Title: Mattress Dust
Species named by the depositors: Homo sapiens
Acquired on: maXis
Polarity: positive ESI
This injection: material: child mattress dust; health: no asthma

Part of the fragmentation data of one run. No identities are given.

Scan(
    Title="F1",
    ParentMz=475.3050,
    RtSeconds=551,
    data=[(133.0854, 4), (166.0896, 3), (177.1109, 3), (289.1612, 2), (333.1906, 3), (334.1908, 2), (377.2135, 2), (399.3039, 2), (415.1793, 2), (472.7950, 2), (473.3440, 10), (475.3058, 100)]
)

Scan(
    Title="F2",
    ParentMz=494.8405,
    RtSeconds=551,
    data=[(133.0853, 100), (144.0768, 58), (177.1102, 68), (221.1406, 60), (333.1891, 77)]
)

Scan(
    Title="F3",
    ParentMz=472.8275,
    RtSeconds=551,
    data=[(133.0865, 100), (144.0768, 58), (177.1123, 45), (311.2878, 29), (333.1918, 39), (377.2176, 79), (419.2260, 35)]
)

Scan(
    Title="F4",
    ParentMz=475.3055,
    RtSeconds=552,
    data=[(133.0874, 5), (144.0752, 5), (177.1100, 3), (221.1333, 3), (333.1899, 4), (399.3110, 3), (451.2069, 2), (472.8035, 3), (473.3436, 9), (475.3064, 100)]
)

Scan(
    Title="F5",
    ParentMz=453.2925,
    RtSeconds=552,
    data=[(133.0860, 4), (177.1122, 5), (289.1639, 3), (375.1970, 4), (377.2115, 4), (385.1787, 3), (450.2700, 4), (450.7850, 4), (453.2924, 100)]
)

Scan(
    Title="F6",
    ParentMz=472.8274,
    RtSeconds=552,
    data=[(133.0846, 100), (177.1113, 55), (333.1877, 68)]
)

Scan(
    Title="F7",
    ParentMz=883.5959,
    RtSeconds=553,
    data=[(133.0866, 1), (883.5963, 100)]
)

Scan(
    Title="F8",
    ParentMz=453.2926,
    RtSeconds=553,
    data=[(177.1095, 3), (333.1847, 3), (377.2144, 3), (450.2846, 4), (450.7839, 4), (453.2918, 100)]
)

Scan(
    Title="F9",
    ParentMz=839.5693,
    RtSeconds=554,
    data=[(839.5704, 100)]
)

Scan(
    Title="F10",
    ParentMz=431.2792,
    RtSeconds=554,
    data=[(311.2921, 12), (333.1891, 6), (339.3279, 15), (340.3279, 5), (341.3374, 5), (429.3159, 13), (431.2784, 100)]
)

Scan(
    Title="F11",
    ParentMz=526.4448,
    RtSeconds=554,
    data=[(109.1006, 5), (199.1327, 72), (200.1354, 13), (283.2625, 100), (284.2661, 22), (526.4456, 19)]
)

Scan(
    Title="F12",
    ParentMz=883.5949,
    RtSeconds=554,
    data=[(883.5955, 100)]
)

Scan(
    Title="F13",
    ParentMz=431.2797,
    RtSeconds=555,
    data=[(311.2943, 13), (312.2947, 7), (339.3251, 13), (340.3310, 7), (428.7707, 8), (429.3205, 14), (431.2787, 100)]
)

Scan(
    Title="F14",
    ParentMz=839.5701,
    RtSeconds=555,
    data=[(133.0839, 1), (177.1146, 1), (835.6115, 1), (839.5701, 100)]
)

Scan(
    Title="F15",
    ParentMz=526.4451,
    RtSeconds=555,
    data=[(109.1011, 4), (199.1323, 78), (200.1349, 9), (283.2622, 100), (284.2659, 21), (285.2687, 5), (526.4459, 30)]
)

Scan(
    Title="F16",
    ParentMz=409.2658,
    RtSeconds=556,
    data=[(311.2935, 38), (352.3536, 72), (409.2670, 100)]
)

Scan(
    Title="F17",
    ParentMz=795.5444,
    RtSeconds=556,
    data=[(795.5444, 100)]
)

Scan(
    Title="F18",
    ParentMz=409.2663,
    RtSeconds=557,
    data=[(409.2688, 100), (409.7661, 49)]
)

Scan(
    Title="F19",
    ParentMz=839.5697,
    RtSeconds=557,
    data=[(751.5295, 4), (839.5693, 100)]
)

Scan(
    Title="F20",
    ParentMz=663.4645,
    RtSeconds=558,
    data=[(663.3474, 1), (663.4650, 100)]
)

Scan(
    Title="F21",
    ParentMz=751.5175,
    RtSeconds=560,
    data=[(751.5164, 100)]
)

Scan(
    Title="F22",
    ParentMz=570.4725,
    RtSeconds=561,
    data=[(215.1278, 84), (216.1307, 9), (311.2940, 100), (312.2967, 20), (570.4722, 33)]
)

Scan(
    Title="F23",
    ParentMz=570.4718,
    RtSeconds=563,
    data=[(215.1277, 82), (216.1311, 11), (311.2936, 100), (312.2978, 20), (570.4720, 34)]
)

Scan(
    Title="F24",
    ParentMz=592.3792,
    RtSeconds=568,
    data=[(144.0775, 5), (177.1116, 9), (590.3880, 8), (592.3798, 100)]
)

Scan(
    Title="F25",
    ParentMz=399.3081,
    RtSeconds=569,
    data=[(311.2938, 19), (312.2960, 3), (352.3590, 6), (353.3573, 2), (399.3078, 100)]
)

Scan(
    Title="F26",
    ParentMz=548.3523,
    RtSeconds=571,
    data=[(333.1918, 3), (545.3521, 4), (548.3518, 100)]
)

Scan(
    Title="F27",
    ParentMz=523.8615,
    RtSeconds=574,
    data=[(133.0856, 100), (166.0906, 75), (177.1106, 81), (199.1320, 59), (283.2653, 56), (333.1849, 88)]
)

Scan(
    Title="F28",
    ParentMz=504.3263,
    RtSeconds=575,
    data=[(133.0876, 3), (144.0740, 3), (166.0887, 3), (177.1125, 6), (333.1854, 4), (379.1537, 3), (415.1805, 3), (504.3260, 100)]
)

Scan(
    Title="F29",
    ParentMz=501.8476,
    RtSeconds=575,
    data=[(133.0833, 81), (144.0778, 100), (166.0906, 82), (289.1607, 76), (333.1887, 94), (415.1815, 68)]
)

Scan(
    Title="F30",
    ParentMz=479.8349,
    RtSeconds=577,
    data=[(133.0858, 94), (144.0771, 75), (160.9746, 51), (162.9895, 100), (177.1116, 57), (178.9842, 54), (333.1880, 54), (377.2159, 62)]
)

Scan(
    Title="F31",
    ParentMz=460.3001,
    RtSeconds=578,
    data=[(133.0852, 6), (144.0750, 5), (177.1133, 7), (315.2209, 6), (341.2375, 5), (359.2501, 10), (421.1968, 6), (458.3036, 6), (460.2999, 100)]
)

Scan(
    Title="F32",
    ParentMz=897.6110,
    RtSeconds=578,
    data=[(427.2144, 6), (428.2103, 2), (897.6118, 100)]
)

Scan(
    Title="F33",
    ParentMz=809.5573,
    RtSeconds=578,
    data=[(325.2700, 4), (427.2098, 49), (428.2095, 11), (429.2100, 6), (809.5610, 100)]
)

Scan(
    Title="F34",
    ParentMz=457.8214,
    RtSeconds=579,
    data=[(144.0769, 24), (166.0875, 24), (177.1092, 22), (352.3559, 100), (353.3584, 35), (377.2122, 31), (437.2357, 32)]
)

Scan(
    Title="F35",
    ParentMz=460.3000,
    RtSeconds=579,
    data=[(289.1652, 9), (339.3222, 9), (341.2341, 9), (359.2443, 11), (457.2909, 15), (458.2914, 17), (460.2989, 100)]
)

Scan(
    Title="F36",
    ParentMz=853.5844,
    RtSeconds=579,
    data=[(853.5850, 100)]
)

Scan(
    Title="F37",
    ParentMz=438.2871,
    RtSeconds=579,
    data=[(177.1110, 16), (438.2869, 100)]
)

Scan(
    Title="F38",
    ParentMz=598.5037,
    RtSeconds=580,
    data=[(243.1586, 92), (244.1629, 19), (311.2941, 100), (312.2986, 27), (598.5029, 35)]
)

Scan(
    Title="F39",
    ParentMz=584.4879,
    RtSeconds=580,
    data=[(137.0975, 5), (199.1325, 90), (200.1359, 7), (215.1256, 6), (282.2783, 6), (311.2929, 100), (312.2964, 28), (313.3020, 7), (325.3068, 7), (584.4863, 27)]
)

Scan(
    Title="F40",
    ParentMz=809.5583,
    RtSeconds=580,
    data=[(427.2083, 21), (428.2098, 3), (429.2065, 2), (809.5596, 100)]
)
